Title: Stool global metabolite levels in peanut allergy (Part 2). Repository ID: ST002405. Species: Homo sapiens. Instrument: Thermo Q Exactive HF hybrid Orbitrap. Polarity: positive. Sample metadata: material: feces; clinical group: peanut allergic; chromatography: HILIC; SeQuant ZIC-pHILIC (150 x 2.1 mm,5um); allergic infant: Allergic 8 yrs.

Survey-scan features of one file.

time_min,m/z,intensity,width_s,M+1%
9.29,254.103,1.8e5,10,-
9.29,285.157,1.5e5,11,-
9.31,138.055,5.8e5,4,-
9.31,173.093,2.9e5,13,-
9.31,169.098,2.8e5,12,-
9.31,198.197,2.4e5,31,-
9.31,204.124,2.0e5,10,-
9.31,248.124,1.6e5,11,-
9.31,214.108,1.6e5,17,-
9.31,116.038,1.2e5,11,-
9.34,182.093,6.1e5,14,-
9.34,156.077,3.8e5,11,-
9.34,224.091,3.6e5,12,-
9.34,232.117,3.5e5,24,-
9.34,286.130,2.9e5,16,-
9.34,177.088,2.8e5,11,-
9.34,200.102,2.5e5,18,-
9.34,138.053,1.9e5,15,-
9.34,228.031,1.8e5,9,-
9.34,241.128,1.7e5,11,-
9.34,77.937,1.4e5,20,-
9.34,107.872,1.3e5,21,-
9.34,119.078,1.3e5,15,-
9.36,116.116,7.6e5,13,-
9.36,194.103,6.3e5,13,-
9.36,141.066,5.6e5,16,-
9.36,224.093,4.2e5,9,-
9.36,116.368,4.0e5,26,-
9.36,286.127,3.2e5,14,-
9.36,228.033,2.5e5,9,-
9.36,288.107,2.4e5,39,-
9.36,226.155,2.2e5,12,-
9.36,174.113,1.8e5,18,-
9.36,174.149,1.5e5,6,-
9.36,107.870,1.1e5,12,-
9.39,121.081,6.1e5,16,-
9.39,115.797,4.5e5,9,-
9.39,143.082,3.6e5,9,-
9.39,116.346,3.3e5,9,-
9.39,75.076,2.4e5,21,-
9.39,357.175,2.3e5,9,-
9.39,131.090,2.2e5,11,-
9.39,122.109,2.0e5,19,-
9.39,192.087,1.6e5,13,-
9.42,117.097,2.8e5,20,-
9.42,237.149,2.7e5,6,-
9.42,147.115,2.4e5,10,-
9.42,245.125,2.4e5,12,-
9.42,198.075,1.8e5,12,-
9.44,116.056,4.7e5,9,-
9.44,116.087,4.0e5,13,-
9.44,128.107,3.7e5,15,-
9.44,117.051,3.5e5,18,-
9.44,115.775,3.5e5,13,-
9.44,232.119,3.4e5,15,-
9.44,116.056,3.3e5,18,-
9.44,200.104,3.1e5,14,-
9.44,116.089,2.2e5,12,-
9.44,116.101,1.9e5,18,-
9.44,101.060,1.9e5,8,-
9.44,211.105,1.7e5,7,-
9.44,357.179,1.7e5,25,-
9.47,116.369,7.2e5,9,-
9.47,116.095,3.9e5,16,-
9.47,157.097,3.3e5,19,-
9.47,116.086,3.1e5,26,-
9.47,232.136,2.8e5,12,-
9.47,122.060,2.5e5,20,-
9.47,338.165,2.2e5,23,-
9.47,116.022,2.0e5,16,-
9.47,116.161,1.9e5,13,-
9.47,210.075,1.9e5,4,-
9.47,115.682,1.8e5,13,-
9.47,202.072,1.8e5,7,-
9.47,115.899,1.7e5,10,-
9.47,145.699,1.5e5,9,-
9.49,71.069,4.1e5,15,-
9.49,156.077,4.0e5,18,-
9.49,327.157,2.7e5,20,-
9.49,170.052,1.8e5,10,-
9.49,329.181,1.7e5,9,-
9.49,107.876,1.5e5,14,-
9.49,77.940,1.4e5,7,-
9.51,176.128,7.2e5,12,-
9.51,116.118,4.2e5,13,-
9.51,182.037,3.1e5,10,-
9.51,204.099,3.0e5,7,-
9.51,327.160,2.5e5,6,-
9.51,318.128,2.3e5,15,-
9.51,196.060,2.2e5,10,-
9.51,342.138,2.0e5,15,-
9.51,190.126,1.7e5,17,-
9.51,116.039,1.4e5,17,-
9.51,121.778,1.3e5,23,-
9.54,169.097,2.7e5,9,-
9.54,147.044,2.7e5,9,-
9.54,270.096,2.3e5,29,-
9.54,183.113,1.7e5,12,-
9.54,240.122,1.6e5,21,-
9.54,211.106,1.6e5,6,-
9.54,289.194,1.5e5,11,-
9.54,289.138,1.5e5,12,-
9.54,213.123,1.4e5,18,-
9.56,119.050,4.1e5,16,-
9.56,252.107,3.5e5,24,-
9.56,259.091,2.7e5,13,-
9.56,240.124,2.0e5,8,-
9.56,204.097,1.9e5,15,-
9.56,267.135,1.9e5,9,-
9.56,230.112,1.7e5,16,-
9.56,198.077,1.6e5,16,-
9.56,183.113,1.6e5,14,-
9.56,345.223,1.5e5,15,-
9.56,346.210,1.2e5,6,-
9.59,116.050,7.3e5,8,-
9.59,218.140,5.1e5,11,-
9.59,214.120,3.2e5,26,-
9.59,147.045,2.8e5,10,-
9.59,202.082,2.7e5,12,-
9.59,218.138,2.3e5,17,-
9.59,91.055,2.3e5,11,-
9.59,278.125,2.0e5,31,-
9.59,139.018,2.0e5,9,-
9.59,177.087,1.9e5,16,-
9.59,171.090,1.8e5,8,-
9.59,368.154,1.7e5,26,-
9.59,118.065,1.5e5,16,-
9.59,305.083,1.2e5,23,-
9.59,175.058,1.2e5,6,-
9.59,90.092,1.1e5,11,-
9.59,202.145,1.1e5,10,-
9.59,222.133,1.1e5,15,-
9.61,218.103,6.8e5,26,-
9.61,288.190,6.5e5,15,-
9.61,255.135,4.8e5,16,16
9.61,259.130,4.7e5,14,-
9.61,142.087,4.2e5,16,-
9.61,403.169,3.4e5,23,36
9.61,202.083,3.0e5,12,-
9.61,318.131,2.4e5,12,-
9.61,254.103,2.0e5,14,-
9.61,230.103,1.9e5,20,-
9.61,286.186,1.9e5,21,-
9.61,210.077,1.7e5,14,-
9.61,202.144,1.7e5,9,-
9.61,310.148,1.5e5,15,-
9.61,145.100,1.5e5,8,-
9.61,269.148,1.4e5,9,-
9.61,183.078,1.3e5,14,-
9.61,95.050,1.2e5,22,-
9.61,159.096,1.2e5,12,-
9.61,234.146,1.2e5,11,-
9.61,200.093,1.1e5,9,-
9.64,288.193,5.1e5,15,-
9.64,214.072,4.9e5,9,-
9.64,252.109,4.1e5,16,-
9.64,182.038,3.1e5,13,-
9.64,236.112,3.0e5,24,-
9.64,231.171,2.9e5,12,-
9.64,291.153,2.5e5,20,-
9.64,308.132,1.9e5,22,-
9.64,267.132,1.7e5,10,-
9.64,225.087,1.6e5,14,-
9.64,91.055,1.6e5,16,-
9.64,250.127,1.4e5,19,-
9.64,156.065,1.4e5,19,-
9.64,314.083,1.3e5,16,-
9.66,116.094,5.6e5,7,-
9.66,255.132,4.4e5,17,17
9.66,259.128,3.6e5,16,-
9.66,258.096,2.9e5,19,-
9.66,258.099,2.7e5,14,-
9.66,291.156,2.5e5,19,-
9.66,270.098,1.9e5,26,-
9.66,280.138,1.9e5,14,-
9.66,273.115,1.7e5,16,-
9.66,319.102,1.6e5,33,-
9.66,242.101,1.4e5,19,-
9.66,84.045,1.1e5,4,-
9.66,187.108,1.1e5,14,-
9.69,146.049,3.9e5,12,-
9.69,214.070,3.0e5,20,-
9.69,214.118,3.0e5,26,-
9.69,168.063,2.1e5,11,-
9.69,306.136,1.6e5,15,-
9.69,286.189,1.5e5,20,-
9.69,180.069,1.2e5,10,-
9.69,247.078,1.2e5,25,-
9.69,341.144,1.1e5,12,-
9.71,258.144,3.3e5,17,-
9.71,247.130,3.3e5,17,23
9.71,245.148,2.9e5,65,-
9.71,231.170,2.1e5,19,-
9.71,89.108,2.0e5,31,-
9.71,177.088,1.5e5,10,-
9.71,310.151,1.1e5,14,-
9.71,155.046,1.1e5,11,-
9.73,229.154,4.8e5,14,8
9.73,247.127,3.8e5,19,20
9.73,258.146,3.8e5,20,-
9.73,213.099,2.7e5,23,-
9.73,160.108,2.6e5,8,-
9.73,254.101,2.2e5,23,-
9.73,289.149,2.1e5,12,-
9.73,126.055,1.9e5,20,-
9.73,119.090,1.9e5,12,-
9.73,344.132,1.9e5,17,-
9.73,82.066,1.8e5,8,-
9.73,371.143,1.8e5,17,-
9.73,332.136,1.8e5,17,-
9.73,349.108,1.4e5,14,-
9.73,176.585,1.3e5,14,-
9.73,256.094,1.3e5,8,-
9.73,256.091,1.2e5,12,-
9.73,341.147,1.1e5,8,-
9.75,114.092,7.3e5,23,-
9.75,173.092,7.1e5,30,-
9.75,141.066,5.6e5,17,-
9.75,229.156,4.4e5,17,-
9.75,128.071,4.2e5,14,-
9.75,144.983,4.0e5,30,-
9.75,168.066,3.3e5,29,-
9.75,247.167,3.1e5,20,-
9.75,139.018,2.5e5,12,-
9.75,317.216,2.0e5,29,-
9.75,198.087,2.0e5,14,-
9.75,196.082,1.4e5,11,-
9.75,247.080,1.3e5,17,-
9.75,242.103,1.2e5,11,-
9.75,368.158,1.2e5,14,-
9.75,296.136,1.2e5,7,-
9.75,280.140,1.2e5,31,-
9.75,304.149,1.2e5,16,-
9.75,198.197,1.1e5,11,-
9.77,289.152,2.8e5,9,-
9.77,332.132,2.6e5,17,-
9.77,245.112,2.3e5,17,-
9.77,315.168,1.4e5,15,-
9.77,188.093,1.2e5,11,-
9.77,210.112,1.2e5,17,-
9.77,241.117,1.1e5,26,-
9.80,247.164,2.8e5,14,-
9.80,146.980,2.0e5,17,-
9.80,171.149,1.7e5,12,-
9.80,201.086,1.4e5,21,-
9.80,193.090,1.4e5,18,-
9.80,214.090,1.4e5,15,-
9.80,120.066,1.3e5,14,-
9.80,255.144,1.2e5,12,-
9.80,123.041,1.2e5,15,-
9.80,145.061,1.2e5,15,-
9.80,302.122,1.1e5,7,-
9.80,243.096,1.1e5,20,-
9.82,223.100,5.6e5,37,18
9.82,223.102,5.4e5,33,19
9.82,248.125,5.1e5,13,-
9.82,465.167,5.0e5,17,21
9.82,217.155,4.6e5,9,-
9.82,260.198,3.7e5,19,-
9.82,245.115,3.1e5,12,-
9.82,161.092,3.0e5,17,-
9.82,198.088,2.8e5,12,-
9.82,288.205,2.4e5,12,-
9.82,180.070,2.0e5,8,-
9.82,187.080,1.8e5,16,-
9.82,210.097,1.5e5,20,-
9.82,275.075,1.4e5,20,-
9.82,96.045,1.3e5,17,-
9.82,203.103,1.3e5,10,-
9.82,418.191,1.2e5,21,-
9.82,411.136,1.1e5,8,-
9.85,163.071,7.7e5,10,-
9.85,144.066,7.2e5,21,-
9.85,465.172,5.1e5,19,20
9.85,233.062,4.7e5,25,-
9.85,248.123,3.9e5,21,-
9.85,122.085,3.5e5,9,-
9.85,260.195,3.3e5,14,-
9.85,141.066,3.2e5,27,-
9.85,245.151,3.0e5,33,-
9.85,146.098,1.9e5,10,-
9.85,156.587,1.8e5,12,-
9.85,344.136,1.8e5,12,-
9.85,317.220,1.7e5,15,-
9.85,241.119,1.5e5,9,-
9.85,389.238,1.5e5,14,-
9.85,246.098,1.4e5,8,-
9.85,255.146,1.3e5,11,-
9.85,254.123,1.3e5,9,-
9.85,204.139,1.3e5,11,-
9.85,210.114,1.2e5,8,-
9.85,202.108,1.2e5,9,-
9.85,225.124,1.2e5,23,-
9.87,159.653,5.1e5,8,-
9.87,160.616,4.4e5,20,-
9.87,344.093,4.2e5,15,-
9.87,169.098,4.1e5,31,-
9.87,128.071,2.1e5,12,-
9.87,164.067,1.8e5,30,-
9.87,342.141,1.7e5,16,-
9.87,315.165,1.7e5,15,-
9.87,192.077,1.6e5,16,-
9.87,185.054,1.2e5,10,-
9.89,260.112,6.2e5,12,-
9.89,315.153,5.7e5,19,-
9.89,159.113,3.9e5,7,-
9.89,344.089,3.9e5,14,-
9.89,318.168,2.2e5,20,-
9.89,199.083,2.2e5,6,-
9.89,423.145,1.8e5,12,-
9.89,97.029,1.8e5,12,-
9.89,206.085,1.7e5,14,-
9.89,102.055,1.7e5,19,-
9.89,458.264,1.7e5,17,24
9.89,296.133,1.6e5,30,-
9.89,314.143,1.4e5,33,-
9.89,225.122,1.4e5,13,-
9.89,173.042,1.2e5,10,-
9.92,143.082,4.7e5,19,-
9.92,135.102,3.7e5,31,-
9.92,234.096,2.9e5,6,-
9.92,347.093,2.5e5,26,-
9.92,234.098,2.3e5,67,-
9.92,214.092,2.1e5,22,-
9.92,228.097,2.1e5,27,-
9.92,319.098,2.1e5,41,-
9.94,245.084,4.6e5,25,-
9.94,146.054,3.7e5,14,-
9.94,231.135,3.3e5,19,-
9.94,159.690,3.1e5,15,-
9.94,248.112,3.0e5,16,-
9.94,139.018,3.0e5,8,-
9.94,160.578,2.8e5,15,-
9.94,145.731,2.6e5,15,-
9.94,278.122,2.5e5,40,-
9.94,275.072,2.4e5,20,-
9.94,128.076,2.2e5,19,-
9.94,146.506,2.1e5,13,-
9.94,246.097,2.1e5,6,-
9.97,260.114,5.9e5,16,-
9.97,277.088,5.0e5,20,-
9.97,138.055,4.8e5,12,-
9.97,169.097,3.9e5,54,-
9.97,349.112,2.6e5,15,-
9.97,166.086,2.5e5,22,-
9.97,217.119,2.0e5,13,-
9.97,424.142,1.7e5,8,-
10.00,284.170,6.8e5,14,-
10.00,220.119,6.2e5,24,-
10.00,101.060,5.4e5,12,-
10.00,220.117,5.3e5,27,-
10.00,114.092,5.1e5,22,-
10.00,159.114,4.5e5,11,-
10.00,87.045,4.4e5,13,-
10.00,160.154,4.3e5,11,-
10.00,159.654,4.3e5,14,-
10.00,161.099,4.2e5,12,-
10.00,160.615,4.1e5,17,-
10.00,146.100,3.6e5,10,-
10.00,146.537,3.6e5,19,-
10.00,145.698,3.6e5,19,-
10.00,145.700,3.5e5,14,-
10.00,245.081,3.5e5,21,-
10.00,318.164,3.2e5,8,-
10.00,150.059,3.0e5,27,-
10.00,375.178,2.3e5,33,-
10.00,374.239,2.1e5,12,-
10.00,262.128,2.1e5,22,-
10.00,288.109,2.0e5,9,-
10.00,240.146,2.0e5,8,-
10.00,406.129,1.9e5,9,-
10.03,277.091,6.3e5,19,-
10.03,284.173,6.0e5,15,-
10.03,176.128,5.9e5,12,-
10.03,231.146,5.6e5,14,-
10.03,219.133,3.9e5,20,-
10.03,144.102,3.4e5,15,-
10.03,272.135,3.3e5,15,-
10.03,272.133,3.1e5,12,-
10.03,214.091,2.9e5,8,-
10.03,347.147,2.9e5,16,-
10.03,234.076,2.7e5,14,-
10.03,243.144,2.4e5,8,-
10.03,146.153,2.2e5,20,-
10.03,197.090,2.1e5,9,-
10.03,308.136,2.1e5,16,-
10.03,107.876,1.6e5,11,-
10.06,135.102,5.2e5,12,-
10.06,219.135,5.0e5,15,-
10.06,149.027,4.4e5,14,-
10.06,191.110,3.7e5,9,-
10.06,274.189,3.7e5,12,-
10.06,144.103,3.6e5,12,-
10.06,152.129,3.0e5,36,-
10.06,128.071,2.8e5,11,-
10.06,147.076,2.7e5,18,-
10.06,230.103,2.5e5,11,-
10.06,294.117,2.2e5,26,-
10.06,273.144,2.1e5,13,-
10.06,112.076,2.0e5,11,-
